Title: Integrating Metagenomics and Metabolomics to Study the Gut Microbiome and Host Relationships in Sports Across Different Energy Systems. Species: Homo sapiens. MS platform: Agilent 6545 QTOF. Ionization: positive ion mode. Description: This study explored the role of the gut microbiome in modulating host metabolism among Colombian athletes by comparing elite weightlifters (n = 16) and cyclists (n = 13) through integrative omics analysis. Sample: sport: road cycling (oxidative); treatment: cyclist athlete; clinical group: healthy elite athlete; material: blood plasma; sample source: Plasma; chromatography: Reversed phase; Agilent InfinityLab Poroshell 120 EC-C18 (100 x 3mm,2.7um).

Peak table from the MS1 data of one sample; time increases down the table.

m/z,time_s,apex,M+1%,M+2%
850.784,1006,1.8e3,-,-
854.616,1006,1.6e3,-,-
584.475,1007,6.2e3,47,-
441.299,1007,2.0e3,-,-
819.570,1007,1.7e3,-,-
776.580,1008,5.2e3,-,-
184.088,1008,2.9e3,-,-
687.202,1008,2.8e3,-,-
790.678,1008,2.0e3,-,-
599.464,1008,1.7e3,-,-
701.411,1009,3.9e3,-,-
327.254,1009,3.7e3,-,-
497.422,1009,3.6e3,-,-
654.604,1010,6.0e3,47,-
615.518,1010,4.0e3,-,-
488.395,1010,3.4e3,-,-
858.651,1010,3.0e3,-,-
999.290,1010,2.9e3,-,-
778.583,1010,2.4e3,-,-
898.611,1010,1.7e3,-,-
859.500,1011,5.3e3,-,-
637.502,1011,4.3e3,-,-
998.290,1011,2.7e3,-,-
748.615,1011,2.4e3,-,-
717.560,1011,2.4e3,-,-
543.405,1011,1.9e3,-,-
727.628,1011,1.8e3,-,-
129.018,1011,1.7e3,-,-
978.757,1011,1.7e3,-,-
688.200,1011,1.7e3,-,-
992.742,1011,1.7e3,-,-
798.611,1012,5.8e3,-,-
628.503,1012,5.1e3,-,-
547.403,1012,4.4e3,-,-
895.005,1012,2.0e3,-,-
1046.791,1012,2.0e3,-,-
119.086,1012,1.9e3,-,-
750.613,1012,1.5e3,-,-
849.651,1012,1.5e3,-,-
682.489,1013,4.2e3,-,-
738.573,1013,3.3e3,60,-
802.584,1013,3.2e3,-,-
719.579,1013,2.2e3,-,-
133.101,1013,1.9e3,-,-
299.259,1014,6.2e3,-,-
571.495,1014,6.2e3,49,-
425.399,1014,5.1e3,-,-
263.238,1014,5.0e3,-,-
317.270,1014,4.7e3,-,-
253.253,1014,4.2e3,-,-
672.527,1014,4.0e3,-,-
609.450,1014,3.5e3,-,-
97.101,1014,3.3e3,-,-
283.264,1014,3.1e3,-,-
638.505,1014,2.6e3,-,-
69.070,1014,2.5e3,-,-
898.463,1014,2.4e3,-,-
553.484,1014,2.2e3,-,-
901.806,1014,1.6e3,-,-
533.455,1015,2.5e3,-,-
753.563,1015,2.4e3,-,-
574.455,1015,1.7e3,-,-
856.242,1015,1.7e3,-,-
887.527,1015,1.6e3,-,-
804.603,1016,3.5e3,60,-
671.469,1016,3.0e3,-,-
672.477,1016,2.5e3,-,-
121.072,1016,2.3e3,-,-
399.251,1016,2.2e3,-,-
702.414,1016,1.8e3,-,-
556.443,1016,1.8e3,-,-
798.632,1017,5.2e3,-,-
607.392,1017,5.0e3,61,-
212.238,1017,3.0e3,-,-
902.462,1017,2.8e3,69,-
507.427,1017,2.6e3,-,-
824.620,1017,2.4e3,-,-
588.522,1017,2.3e3,-,-
769.721,1017,2.2e3,-,-
706.540,1017,1.7e3,-,-
840.486,1018,4.4e3,65,-
773.658,1018,3.1e3,-,-
861.509,1018,2.9e3,-,-
748.579,1018,2.9e3,-,-
726.624,1018,2.9e3,-,-
719.539,1018,2.7e3,-,-
1001.284,1018,2.1e3,-,-
968.715,1018,1.8e3,-,-
803.597,1018,1.7e3,-,-
576.472,1019,8.2e3,-,-
666.465,1019,5.0e3,-,-
463.400,1019,4.4e3,-,-
569.420,1019,3.9e3,-,-
541.367,1019,3.1e3,-,-
776.611,1019,2.8e3,-,-
694.497,1019,2.8e3,-,-
485.381,1019,2.5e3,-,-
436.401,1020,8.3e3,-,-
547.436,1020,5.8e3,-,-
778.569,1020,2.6e3,-,-
